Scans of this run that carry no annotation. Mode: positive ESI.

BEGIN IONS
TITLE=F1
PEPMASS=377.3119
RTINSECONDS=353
142.0523 8
149.1085 9
157.0778 100
158.0808 13
159.0936 60
171.0943 8
197.1134 7
251.1633 8
252.1700 8
377.3114 67
END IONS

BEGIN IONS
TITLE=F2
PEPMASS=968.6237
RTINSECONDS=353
111.0519 67
129.0647 53
239.1475 56
257.1224 86
275.1342 66
367.2017 53
385.2137 79
403.2251 37
531.3145 100
699.3943 40
END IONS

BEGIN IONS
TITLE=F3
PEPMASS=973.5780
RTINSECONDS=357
111.0523 2
425.2448 3
553.3311 3
571.3085 8
699.3948 9
700.3990 4
827.4800 8
828.4837 4
971.5615 12
973.5781 100
END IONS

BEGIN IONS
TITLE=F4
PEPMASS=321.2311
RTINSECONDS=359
95.0550 4
109.0364 6
123.0534 26
135.0547 6
179.1216 100
180.1252 9
193.1379 4
265.1647 12
303.2207 3
321.2307 24
END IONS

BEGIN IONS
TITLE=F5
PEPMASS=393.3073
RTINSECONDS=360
86.0647 100
132.0760 99
157.0776 27
195.0981 19
209.1137 33
235.1307 27
249.1481 49
250.1555 30
251.1637 32
375.2961 43
END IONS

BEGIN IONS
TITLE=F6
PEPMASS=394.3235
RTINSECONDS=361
157.0775 5
172.0901 21
174.1063 5
235.1308 5
249.1473 10
250.1548 7
375.2964 24
376.2996 8
392.3234 100
394.3288 6
END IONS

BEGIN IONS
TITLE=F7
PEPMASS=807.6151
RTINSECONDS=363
135.0157 21
247.0782 70
359.1368 82
360.1408 17
379.2735 88
380.2772 23
451.3128 100
452.3156 33
471.1941 46
583.2496 19
END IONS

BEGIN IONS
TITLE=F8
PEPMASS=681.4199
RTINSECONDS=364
279.1422 26
297.1540 33
407.2327 41
408.2360 12
425.2434 38
426.2476 7
535.3215 15
553.3318 25
554.3347 10
681.4190 100
END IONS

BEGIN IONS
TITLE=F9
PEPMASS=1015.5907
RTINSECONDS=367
425.2445 3
553.3334 3
613.3219 7
614.3227 2
741.4071 6
742.4155 2
869.4951 6
870.4978 3
1013.5788 3
1015.5895 100
END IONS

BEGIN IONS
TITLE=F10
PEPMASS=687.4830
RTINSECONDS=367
321.2312 1
335.2098 8
336.2109 1
391.2377 5
392.2415 2
577.3822 1
637.4451 3
684.4557 4
685.4649 15
687.4823 100
END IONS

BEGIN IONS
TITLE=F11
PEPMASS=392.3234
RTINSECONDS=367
157.0769 9
172.0894 21
174.1053 5
247.1346 5
249.1463 11
250.1575 7
251.1629 7
267.1603 9
375.2965 9
392.3232 100
END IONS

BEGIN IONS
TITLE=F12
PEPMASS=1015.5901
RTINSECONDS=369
425.2429 2
553.3317 2
613.3204 8
614.3246 3
741.4058 8
742.4066 3
869.4942 8
870.4987 3
1013.5731 7
1015.5900 100
END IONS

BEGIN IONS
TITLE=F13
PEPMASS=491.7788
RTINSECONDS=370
127.0048 16
184.0689 13
185.0771 13
186.0854 49
230.0780 61
301.2030 19
315.2188 14
449.2971 100
450.3012 32
467.3062 12
END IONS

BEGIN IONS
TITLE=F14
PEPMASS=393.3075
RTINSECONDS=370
195.0972 47
197.1125 44
209.1136 95
221.1154 73
223.1302 79
227.1252 100
241.1419 77
249.1481 86
267.1598 95
375.2955 54
END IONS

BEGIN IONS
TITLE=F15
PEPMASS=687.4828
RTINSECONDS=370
319.2142 1
335.2093 9
336.2118 2
391.2374 5
637.4427 7
638.4473 2
655.4589 3
669.4672 1
685.4669 14
687.4822 100
END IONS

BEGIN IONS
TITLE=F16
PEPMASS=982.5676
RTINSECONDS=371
186.0860 31
230.0785 100
231.0819 10
525.2772 22
526.2812 10
920.5676 20
921.5685 9
938.5703 15
939.5872 8
964.5444 7
END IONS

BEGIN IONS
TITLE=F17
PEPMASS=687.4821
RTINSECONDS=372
133.0601 3
335.2076 8
336.2126 2
391.2378 6
392.2387 2
637.4454 4
638.4489 2
655.4532 2
685.4672 25
687.4824 100
END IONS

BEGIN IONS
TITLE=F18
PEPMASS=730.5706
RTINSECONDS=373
133.0606 35
249.1330 73
301.2029 44
393.2574 38
409.2507 58
585.4141 62
711.4840 62
711.5381 39
713.5010 100
714.4993 43
END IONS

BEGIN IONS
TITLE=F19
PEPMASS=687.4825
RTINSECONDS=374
317.1989 2
321.2291 2
335.2098 7
391.2390 4
637.4441 12
638.4462 6
655.4573 5
656.4605 3
685.4665 37
687.4814 100
END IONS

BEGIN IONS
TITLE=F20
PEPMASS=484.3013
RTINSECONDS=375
149.1081 11
150.0302 5
178.0280 44
191.0880 5
219.1915 5
224.0378 100
225.0408 12
315.2198 39
481.3219 4
482.3182 10
END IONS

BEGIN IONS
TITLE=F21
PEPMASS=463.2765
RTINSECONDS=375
131.0199 2
355.2143 31
356.2170 8
373.2249 1
463.2766 100
END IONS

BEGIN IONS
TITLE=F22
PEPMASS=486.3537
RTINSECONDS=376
109.0361 11
149.1080 38
163.1249 8
178.0293 11
191.0868 20
219.1930 17
224.0371 31
245.1372 13
315.2200 100
316.2231 21
END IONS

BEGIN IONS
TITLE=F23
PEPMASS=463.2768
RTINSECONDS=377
89.0278 4
118.0582 7
121.0731 4
355.2124 22
356.2149 8
382.2983 4
460.3413 5
461.3061 7
461.3585 6
463.2768 100
END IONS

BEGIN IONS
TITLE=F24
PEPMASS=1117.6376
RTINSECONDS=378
111.0514 5
239.1486 4
257.1242 3
385.2159 4
569.3051 4
715.3660 5
843.4536 3
971.5459 3
1115.6213 3
1117.6365 100
END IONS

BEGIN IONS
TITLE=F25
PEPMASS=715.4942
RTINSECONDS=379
321.2309 23
369.2302 59
387.2424 24
433.3026 64
434.3059 22
599.5015 100
600.5048 20
621.4866 20
713.4931 23
715.4841 33
END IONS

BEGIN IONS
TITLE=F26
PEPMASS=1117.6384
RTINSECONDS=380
239.1484 3
275.1346 2
385.2087 2
569.3094 4
587.2781 4
715.3721 5
843.4556 3
971.5355 4
1115.6321 5
1117.6381 100
END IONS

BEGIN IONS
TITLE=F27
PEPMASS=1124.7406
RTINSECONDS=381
111.0523 84
129.0643 94
239.1460 89
257.1236 63
275.1348 96
367.1978 41
385.2139 100
513.3006 28
531.3122 31
1120.6465 30
END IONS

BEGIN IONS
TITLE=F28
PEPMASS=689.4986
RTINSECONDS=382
321.2334 4
335.2103 4
353.2217 3
409.2418 3
575.5031 5
639.4601 7
640.4602 4
686.4684 44
687.4787 52
689.4991 100
END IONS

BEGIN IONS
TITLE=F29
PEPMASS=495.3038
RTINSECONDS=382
154.9879 1
185.0782 1
300.0742 1
337.2622 1
355.2151 25
356.2187 5
359.2070 1
495.3040 100
END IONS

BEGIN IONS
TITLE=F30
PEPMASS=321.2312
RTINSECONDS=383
95.0542 12
107.0570 10
109.0354 16
123.0531 65
135.0564 21
179.1212 100
180.1252 14
265.1654 49
303.2204 8
321.2305 42
END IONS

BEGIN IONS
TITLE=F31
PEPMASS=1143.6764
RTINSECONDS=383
553.3331 4
613.3204 4
614.3226 2
741.4092 5
742.4149 2
869.4937 4
870.4997 1
997.5811 4
998.5840 2
1143.6759 100
END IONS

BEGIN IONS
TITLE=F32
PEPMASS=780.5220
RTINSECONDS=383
175.1264 12
184.0526 9
303.2200 28
304.2237 6
359.2487 51
360.2519 13
639.4991 100
640.5012 46
641.5057 13
780.5192 6
END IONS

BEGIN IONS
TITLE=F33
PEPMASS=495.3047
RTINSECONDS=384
98.9537 3
276.1852 2
323.1892 2
337.2660 4
341.1982 3
355.2141 49
356.2204 12
359.2070 3
493.3357 6
495.3034 100
END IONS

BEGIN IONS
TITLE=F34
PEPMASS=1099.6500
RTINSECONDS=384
111.0523 9
129.0640 7
239.1488 6
299.1359 10
427.2234 7
569.2936 7
573.3223 6
827.4813 7
1097.6409 8
1099.6483 100
END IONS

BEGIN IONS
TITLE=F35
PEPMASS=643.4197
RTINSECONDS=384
179.1212 13
277.2017 4
319.2141 33
320.2195 7
321.2305 100
322.2346 20
627.4578 4
641.4203 7
641.4689 4
643.4249 21
END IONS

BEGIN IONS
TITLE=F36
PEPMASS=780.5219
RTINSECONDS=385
175.1270 12
184.0523 19
303.2205 33
304.2223 7
337.2612 8
359.2479 51
360.2517 13
639.4978 100
640.5021 46
641.5008 9
END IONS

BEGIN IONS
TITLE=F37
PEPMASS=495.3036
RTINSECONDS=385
154.9868 4
184.0540 3
300.0754 5
337.2631 4
355.2149 70
356.2172 17
373.2268 3
374.2278 3
493.3467 3
495.3049 100
END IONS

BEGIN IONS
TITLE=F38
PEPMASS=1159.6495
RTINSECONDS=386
427.2309 2
569.3080 3
573.3275 2
629.2935 3
757.3773 5
758.3777 2
885.4635 3
1013.5596 3
1014.5615 3
1159.6499 100
END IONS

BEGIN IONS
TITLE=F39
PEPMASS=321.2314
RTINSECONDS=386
109.0356 4
109.0708 5
123.0527 43
135.0554 9
137.0711 5
165.1077 5
179.1211 100
265.1643 34
266.1687 5
321.2303 29
END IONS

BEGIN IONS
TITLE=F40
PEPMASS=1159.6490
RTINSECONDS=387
111.0526 3
129.0633 2
569.3086 3
629.2964 6
757.3759 5
885.4669 4
1013.5566 4
1014.5610 2
1157.6423 6
1159.6470 100
END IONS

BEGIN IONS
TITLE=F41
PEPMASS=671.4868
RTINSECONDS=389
184.0481 2
317.1982 2
319.2114 4
375.2432 4
393.1938 2
406.2974 2
573.4913 2
575.5030 4
669.4676 6
671.4861 100
END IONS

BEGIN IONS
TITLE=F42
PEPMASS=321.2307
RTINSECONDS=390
109.0356 10
123.0535 100
124.0568 6
135.0551 12
137.0703 10
179.1227 18
265.1644 78
266.1677 9
303.2183 9
321.2301 55
END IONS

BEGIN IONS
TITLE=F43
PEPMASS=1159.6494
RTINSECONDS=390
111.0530 5
239.1447 8
427.2225 5
629.2911 9
820.5539 14
821.5408 6
1013.5544 7
1014.5598 7
1157.6423 14
1159.6501 100
END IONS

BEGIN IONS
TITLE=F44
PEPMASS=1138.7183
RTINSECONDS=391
111.0518 100
239.1484 74
257.1597 39
299.1351 62
317.1453 58
427.2281 82
553.3279 45
613.3137 39
741.4057 70
997.5783 61
END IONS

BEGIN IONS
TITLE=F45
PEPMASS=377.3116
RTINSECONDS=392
149.1082 11
157.0777 100
158.0816 13
159.0930 50
171.0947 10
197.1114 9
249.1473 13
250.1549 11
375.2954 23
377.3109 67
END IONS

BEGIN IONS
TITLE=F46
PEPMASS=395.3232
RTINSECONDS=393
157.0770 12
195.0961 15
199.1297 12
211.1290 22
235.1311 17
249.1494 44
250.1548 37
251.1612 14
375.2958 100
376.2955 23
END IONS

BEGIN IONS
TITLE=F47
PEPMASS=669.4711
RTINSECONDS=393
317.1959 9
318.2015 3
373.2248 5
391.2402 2
575.5043 3
622.0334 4
666.4923 8
667.4513 3
667.4965 2
669.4717 100
END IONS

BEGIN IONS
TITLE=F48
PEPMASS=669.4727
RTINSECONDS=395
317.1978 13
318.2028 2
319.2137 3
341.1980 3
373.2256 7
374.2303 3
622.0298 4
666.5063 3
667.4568 12
669.4722 100
END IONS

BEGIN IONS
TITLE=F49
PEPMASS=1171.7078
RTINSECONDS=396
553.3339 4
641.3530 6
769.4400 6
770.4425 2
897.5251 5
898.5244 2
1025.6123 4
1026.6088 2
1169.6968 3
1171.7073 100
END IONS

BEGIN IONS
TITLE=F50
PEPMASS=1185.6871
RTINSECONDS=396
595.3497 3
613.3204 2
655.3240 3
741.4110 4
783.4236 2
869.4982 2
997.5934 2
1039.5867 3
1183.6700 4
1185.6897 100
END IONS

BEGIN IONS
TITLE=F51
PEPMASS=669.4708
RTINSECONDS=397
317.1964 20
318.1977 4
341.1959 8
342.2002 3
373.2268 21
374.2288 5
575.5041 5
622.0265 7
667.4564 100
669.4705 90
END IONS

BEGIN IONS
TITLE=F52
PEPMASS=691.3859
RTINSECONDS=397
123.0888 20
137.1086 20
191.1608 100
351.2427 17
481.1956 15
499.1937 22
575.4983 31
688.4911 31
689.5004 76
691.3857 31
END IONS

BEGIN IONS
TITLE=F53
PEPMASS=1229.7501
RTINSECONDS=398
553.3294 2
681.4199 4
699.3965 4
700.3931 2
827.4781 5
955.5649 4
1083.6510 3
1084.6630 2
1227.7332 3
1229.7496 100
END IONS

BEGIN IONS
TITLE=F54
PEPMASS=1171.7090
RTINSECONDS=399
553.3350 5
641.3531 4
681.4177 3
769.4446 4
770.4348 2
897.5226 5
898.5263 2
1025.6128 4
1169.6954 4
1171.7083 100
END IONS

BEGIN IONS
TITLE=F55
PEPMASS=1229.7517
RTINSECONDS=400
111.0511 4
239.1479 2
553.3261 4
681.4177 6
699.3969 4
827.4916 4
955.5677 3
1083.6605 3
1084.6698 3
1229.7484 100
END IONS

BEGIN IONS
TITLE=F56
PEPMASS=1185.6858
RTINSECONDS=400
467.2582 4
575.5015 3
595.3455 4
613.3307 3
741.4048 6
869.4977 6
1039.5853 5
1125.6611 3
1183.6675 6
1185.6869 100
END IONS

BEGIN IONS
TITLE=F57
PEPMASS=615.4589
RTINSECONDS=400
133.0601 4
177.0893 4
277.1262 5
317.2002 3
319.2112 20
320.2180 7
612.4308 6
613.4025 9
613.4440 7
615.4579 100
END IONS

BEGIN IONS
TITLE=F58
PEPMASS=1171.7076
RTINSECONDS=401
553.3339 4
641.3502 4
681.4234 2
769.4373 5
897.5251 3
898.5251 2
1025.6079 4
1026.6150 2
1169.6838 3
1171.7073 100
END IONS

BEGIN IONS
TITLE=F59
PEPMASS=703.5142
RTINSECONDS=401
191.1607 2
321.2296 3
341.1970 1
367.2391 6
368.2416 2
423.2646 5
637.4422 2
700.4918 2
701.4966 5
703.5129 100
END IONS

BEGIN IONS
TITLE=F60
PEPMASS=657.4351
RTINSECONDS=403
321.1551 20
322.1579 3
341.1967 1
359.2110 3
377.1851 4
378.1865 1
637.4500 1
639.4542 1
655.4537 10
657.4344 100
END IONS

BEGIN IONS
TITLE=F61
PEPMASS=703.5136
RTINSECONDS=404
321.2292 12
367.2346 4
381.2535 4
423.2632 6
603.5344 4
671.4891 5
700.4716 6
701.4810 11
701.5335 5
703.5141 100
END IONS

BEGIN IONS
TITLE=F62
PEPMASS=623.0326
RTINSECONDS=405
393.9650 15
413.9676 11
415.9676 15
455.9821 13
475.9907 13
477.9832 22
540.0046 86
541.0055 9
558.0140 29
623.0324 100
END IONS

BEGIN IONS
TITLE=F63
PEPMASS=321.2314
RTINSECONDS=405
107.0563 6
109.0361 11
121.0741 9
123.0534 56
133.0761 7
179.1213 100
180.1234 6
265.1663 34
319.1333 6
321.2308 31
END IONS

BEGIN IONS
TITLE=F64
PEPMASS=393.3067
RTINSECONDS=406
148.9991 100
157.0798 16
209.1121 20
211.1274 21
223.1331 21
225.1077 15
241.1425 18
272.2271 19
366.3044 17
375.2929 22
END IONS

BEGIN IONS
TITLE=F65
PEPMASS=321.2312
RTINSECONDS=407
81.0369 4
109.0367 11
123.0533 35
135.0562 8
179.1215 100
180.1247 12
265.1645 15
266.1667 5
303.2180 5
321.2304 29
END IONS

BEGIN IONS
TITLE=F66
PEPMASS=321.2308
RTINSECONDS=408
109.0364 8
109.0730 4
121.0744 4
123.0532 27
135.0544 8
167.1194 4
179.1214 100
180.1248 12
265.1647 9
321.2316 17
END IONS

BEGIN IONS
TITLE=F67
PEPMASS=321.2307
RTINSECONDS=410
109.0368 7
121.0728 4
123.0534 42
124.0581 4
135.0534 8
137.0721 4
179.1213 100
180.1243 9
265.1646 32
321.2304 37
END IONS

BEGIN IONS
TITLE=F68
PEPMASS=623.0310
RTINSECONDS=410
331.9438 11
393.9610 18
413.9694 14
455.9824 15
475.9878 20
477.9860 38
540.0032 87
541.0066 12
558.0152 26
623.0311 100
END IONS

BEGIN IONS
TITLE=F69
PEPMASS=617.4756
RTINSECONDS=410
319.2127 19
321.2296 22
335.2077 11
477.9841 13
540.0060 34
558.0137 10
614.4506 11
615.4563 24
615.5784 21
617.4728 100
END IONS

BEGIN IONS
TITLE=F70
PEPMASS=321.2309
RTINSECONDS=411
93.0386 5
109.0364 13
119.0574 6
121.0732 6
123.0534 61
135.0543 8
179.1218 100
180.1242 12
265.1635 39
321.2309 33
END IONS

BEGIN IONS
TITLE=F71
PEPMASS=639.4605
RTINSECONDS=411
301.2011 19
319.2115 100
320.2158 20
321.2318 23
322.2343 8
343.2139 46
344.2177 10
609.4122 5
END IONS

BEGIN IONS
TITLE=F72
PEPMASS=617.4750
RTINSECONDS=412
319.2143 19
393.9648 19
413.9645 18
475.9891 20
477.9851 53
540.0021 88
558.0133 34
615.4625 27
615.5768 32
617.4744 100
END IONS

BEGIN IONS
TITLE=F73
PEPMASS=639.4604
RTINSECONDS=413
301.2005 14
302.2018 4
319.2135 100
320.2159 21
321.2314 30
322.2329 8
343.2137 59
344.2180 9
END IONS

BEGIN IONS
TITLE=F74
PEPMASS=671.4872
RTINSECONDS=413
321.2300 3
335.2073 11
336.2098 3
349.2224 3
391.2384 6
575.5014 3
639.4551 8
640.4621 2
669.4716 4
671.4856 100
END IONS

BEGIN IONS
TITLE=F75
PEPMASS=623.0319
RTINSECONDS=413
393.9619 17
413.9706 12
415.9668 12
455.9815 10
475.9883 17
477.9847 34
540.0034 100
541.0129 12
558.0146 27
623.0325 92
END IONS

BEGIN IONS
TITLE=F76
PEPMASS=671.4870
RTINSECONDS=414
263.2248 3
335.2072 9
337.2652 4
343.2141 4
349.2271 6
391.2354 4
639.4594 22
640.4653 9
669.4719 5
671.4854 100
END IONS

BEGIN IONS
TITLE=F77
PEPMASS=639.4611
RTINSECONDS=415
301.2012 16
317.1977 100
318.2043 13
319.2130 83
320.2166 16
321.2324 47
322.2316 9
343.2135 47
344.2149 7
639.4581 6
END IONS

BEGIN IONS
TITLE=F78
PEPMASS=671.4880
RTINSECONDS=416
319.2085 2
321.2297 3
335.2066 11
336.2105 3
337.2680 2
349.2258 8
391.2385 6
575.5018 2
669.4672 2
671.4876 100
END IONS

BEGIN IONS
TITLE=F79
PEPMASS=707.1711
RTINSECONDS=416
223.0444 4
321.2291 6
355.0600 6
356.0575 7
357.0592 7
358.0614 3
367.2397 4
613.4822 4
705.5274 20
707.1711 100
END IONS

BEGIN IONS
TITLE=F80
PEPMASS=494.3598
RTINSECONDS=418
154.9866 4
216.0847 6
337.2615 6
369.2186 3
370.2313 9
424.2803 12
427.3093 17
476.3445 6
477.3478 5
494.3594 100
END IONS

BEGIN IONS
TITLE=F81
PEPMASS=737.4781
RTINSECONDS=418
303.2199 100
321.2308 21
359.2498 33
475.2404 31
597.4875 22
619.4703 53
620.4750 21
639.5004 47
717.4487 29
737.4755 21
END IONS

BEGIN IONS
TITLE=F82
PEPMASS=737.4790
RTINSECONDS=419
303.2194 100
304.2242 18
321.2303 17
359.2499 29
475.2412 28
597.4890 18
619.4686 47
620.4741 18
639.4992 36
717.4512 18
END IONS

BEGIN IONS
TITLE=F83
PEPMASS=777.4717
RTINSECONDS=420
184.0520 63
303.2204 10
359.2480 12
639.5002 21
640.5021 12
661.4798 100
662.4874 44
663.4899 8
759.4594 31
760.4655 14
END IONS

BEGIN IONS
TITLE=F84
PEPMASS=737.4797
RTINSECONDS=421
303.2183 100
304.2238 30
359.2478 32
475.2413 28
597.4845 25
619.4706 48
620.4756 21
639.4965 50
717.4488 26
737.4805 23
END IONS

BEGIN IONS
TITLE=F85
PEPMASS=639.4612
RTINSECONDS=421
179.1207 5
265.1659 7
317.1933 7
319.2128 58
320.2176 15
321.2295 44
322.2355 7
341.1907 4
343.2131 25
639.4584 100
END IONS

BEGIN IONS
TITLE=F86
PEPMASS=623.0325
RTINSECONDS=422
331.9439 8
393.9630 13
413.9683 7
415.9690 10
455.9795 10
475.9878 15
477.9861 21
540.0026 75
558.0137 28
623.0328 100
END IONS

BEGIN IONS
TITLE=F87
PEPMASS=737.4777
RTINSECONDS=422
303.2202 100
304.2238 22
359.2472 24
475.2406 21
597.4860 23
619.4686 40
639.4978 46
640.5017 18
717.4458 17
737.4830 26
END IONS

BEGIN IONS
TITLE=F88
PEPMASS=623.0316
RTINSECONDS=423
331.9449 8
393.9641 18
413.9705 11
415.9640 8
455.9785 12
475.9942 12
477.9851 23
540.0020 77
558.0172 26
623.0327 100
END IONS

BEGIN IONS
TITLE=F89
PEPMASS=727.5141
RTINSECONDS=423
259.2280 9
276.2545 50
277.2561 11
391.2404 12
391.2922 24
530.4894 20
548.5063 12
597.4905 9
685.4384 11
727.5137 100
END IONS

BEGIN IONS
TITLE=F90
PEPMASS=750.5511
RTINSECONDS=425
496.3199 1
750.5526 100
END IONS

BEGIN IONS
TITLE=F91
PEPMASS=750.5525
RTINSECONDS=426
496.3219 1
750.5528 100
END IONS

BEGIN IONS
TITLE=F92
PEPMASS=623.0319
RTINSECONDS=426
331.9454 8
393.9619 22
413.9652 12
415.9697 9
455.9864 19
475.9866 20
477.9836 27
540.0037 83
558.0186 24
623.0309 100
END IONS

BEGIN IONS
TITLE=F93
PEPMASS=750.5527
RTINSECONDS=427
496.3215 1
750.5521 100
END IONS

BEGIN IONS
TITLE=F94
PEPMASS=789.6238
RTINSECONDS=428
184.0517 23
272.2458 22
276.2543 100
277.2574 19
368.3061 27
530.4907 51
548.5026 30
549.5018 20
599.4929 15
710.5583 29
END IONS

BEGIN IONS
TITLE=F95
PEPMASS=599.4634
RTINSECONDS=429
105.0408 99
106.0451 10
122.0694 52
123.0232 4
176.0475 6
317.1924 4
319.2150 25
320.2174 8
596.5968 4
599.4633 100
END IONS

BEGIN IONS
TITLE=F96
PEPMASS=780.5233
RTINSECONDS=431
175.1250 14
184.0525 69
303.2195 37
321.2295 16
359.2496 66
360.2509 16
639.4976 100
640.5006 54
641.5037 15
661.4807 19
END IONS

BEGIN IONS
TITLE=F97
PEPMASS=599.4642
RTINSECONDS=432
105.0405 11
122.0691 8
282.2669 4
301.2030 3
319.2141 15
320.2168 3
597.2874 3
597.3317 3
597.4465 3
599.4634 100
END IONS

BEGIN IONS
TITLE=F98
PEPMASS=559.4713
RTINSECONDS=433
93.0354 36
95.0536 100
122.0694 44
123.0149 27
135.0935 42
279.2150 28
499.2709 70
557.3640 37
557.4257 51
557.4807 66
END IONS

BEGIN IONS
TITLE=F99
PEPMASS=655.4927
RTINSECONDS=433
282.2640 2
299.2927 2
303.2187 8
319.2142 5
335.2478 3
337.2626 5
338.2626 2
375.2422 3
621.4434 3
655.4901 100
END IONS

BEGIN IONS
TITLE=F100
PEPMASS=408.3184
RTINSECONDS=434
105.0395 13
122.0690 6
160.0896 6
177.0997 6
179.0500 8
188.0850 9
268.1547 12
350.2645 10
406.2898 6
408.3193 100
END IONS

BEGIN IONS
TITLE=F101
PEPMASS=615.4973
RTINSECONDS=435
133.0743 6
135.0917 6
145.0742 8
321.2318 6
337.2602 5
523.4502 7
597.4804 8
598.4889 6
613.4637 6
615.4983 100
END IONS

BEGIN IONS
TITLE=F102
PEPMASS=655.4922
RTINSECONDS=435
179.1215 14
205.1387 4
275.2213 5
303.2194 62
304.2247 12
337.2625 13
375.2429 5
377.2621 5
653.4747 15
655.4905 100
END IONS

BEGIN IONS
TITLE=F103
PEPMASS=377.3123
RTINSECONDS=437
69.0356 34
83.0528 28
157.0777 55
197.1120 29
225.1458 38
237.1475 44
251.1621 48
252.1714 100
253.1767 42
377.3096 43
END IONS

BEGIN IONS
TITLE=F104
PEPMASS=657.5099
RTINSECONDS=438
282.2695 5
303.2197 16
304.2249 8
337.2657 4
375.2382 3
638.6116 4
653.4650 4
654.4786 100
655.4875 43
657.5108 11
END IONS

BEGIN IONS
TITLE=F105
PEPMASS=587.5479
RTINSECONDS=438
153.0295 1
184.8659 1
221.0966 1
235.1110 1
365.0975 1
489.3525 1
541.2985 1
585.3201 1
585.4786 2
587.5477 100
END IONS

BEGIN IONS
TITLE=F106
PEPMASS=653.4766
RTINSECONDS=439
281.2829 2
282.2655 4
299.2906 4
310.3003 4
317.1976 11
318.2035 2
357.2282 2
373.2234 5
565.5627 3
653.4759 100
END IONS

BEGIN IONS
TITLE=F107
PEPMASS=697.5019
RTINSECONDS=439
343.2125 94
344.2186 22
377.2584 100
378.2607 33
575.5075 7
597.4874 9
598.4915 9
599.5045 10
695.4617 9
697.5023 31
END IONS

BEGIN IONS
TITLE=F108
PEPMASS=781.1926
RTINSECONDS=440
124.9714 4
184.0526 100
185.0550 7
207.9830 4
303.2227 5
321.2293 7
359.2481 7
639.5034 9
640.5051 9
781.1867 19
END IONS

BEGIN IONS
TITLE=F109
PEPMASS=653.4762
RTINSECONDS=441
282.2663 9
299.2914 9
309.3153 6
310.2988 15
317.1960 19
335.2524 5
357.2315 4
373.2268 8
565.5659 6
653.4758 100
END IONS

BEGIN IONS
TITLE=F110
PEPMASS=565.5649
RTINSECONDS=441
281.2808 21
282.2658 100
283.2698 21
299.2946 22
309.3134 13
310.2981 96
311.3016 25
327.3264 22
328.3296 5
565.5678 10
END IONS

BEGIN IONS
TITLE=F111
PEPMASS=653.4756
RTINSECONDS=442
282.2653 9
299.2925 8
310.2987 11
317.2000 9
319.2120 6
327.3275 6
333.2281 7
357.2296 6
565.5618 7
653.4755 100
END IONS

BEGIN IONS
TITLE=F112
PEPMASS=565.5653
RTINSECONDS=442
281.2812 16
282.2650 100
283.2688 24
299.2923 21
309.3147 21
310.2987 92
311.3011 19
327.3264 22
328.3305 8
565.5691 8
END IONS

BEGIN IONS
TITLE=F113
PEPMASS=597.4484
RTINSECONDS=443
105.0411 13
122.0679 9
281.2315 11
311.3035 10
317.1977 42
321.2292 8
427.3085 10
429.3282 24
455.3491 8
597.4474 100
END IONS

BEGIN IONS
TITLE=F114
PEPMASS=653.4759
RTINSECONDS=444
282.2646 29
299.2912 12
310.2993 22
317.1973 24
319.2136 25
327.3262 16
335.2477 16
357.2295 22
565.5651 17
653.4765 100
END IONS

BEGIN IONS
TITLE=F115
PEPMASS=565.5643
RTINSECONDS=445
281.2808 19
282.2652 98
283.2695 21
299.2933 21
300.2973 8
309.3139 18
310.2984 100
311.3029 23
327.3246 25
565.5667 6
END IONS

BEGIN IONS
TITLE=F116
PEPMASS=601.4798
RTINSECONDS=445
105.0406 5
122.0704 6
282.2645 6
319.2118 13
321.2274 16
322.2354 4
557.5084 3
599.3790 3
599.4978 5
601.4791 100
END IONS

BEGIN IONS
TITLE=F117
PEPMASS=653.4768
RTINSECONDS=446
282.2653 97
299.2902 49
310.2984 99
319.2111 90
327.3230 36
333.2279 82
335.2491 100
357.2307 92
565.5670 50
653.4749 72
END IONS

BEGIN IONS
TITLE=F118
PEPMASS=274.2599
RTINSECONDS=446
88.0406 8
91.0247 6
105.0468 7
106.0566 11
148.0614 7
191.0636 7
212.2207 8
230.1196 7
256.2508 20
274.2598 100
END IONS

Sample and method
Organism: Clitocybe Gray Group
MS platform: impact HD
Extract: methanol
Material: mushroom fruiting body tissue
Setting: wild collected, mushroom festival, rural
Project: Mount Pisgah Mushrooms 2019 Samples
Tags: Mushrooms, Mount Pisgah
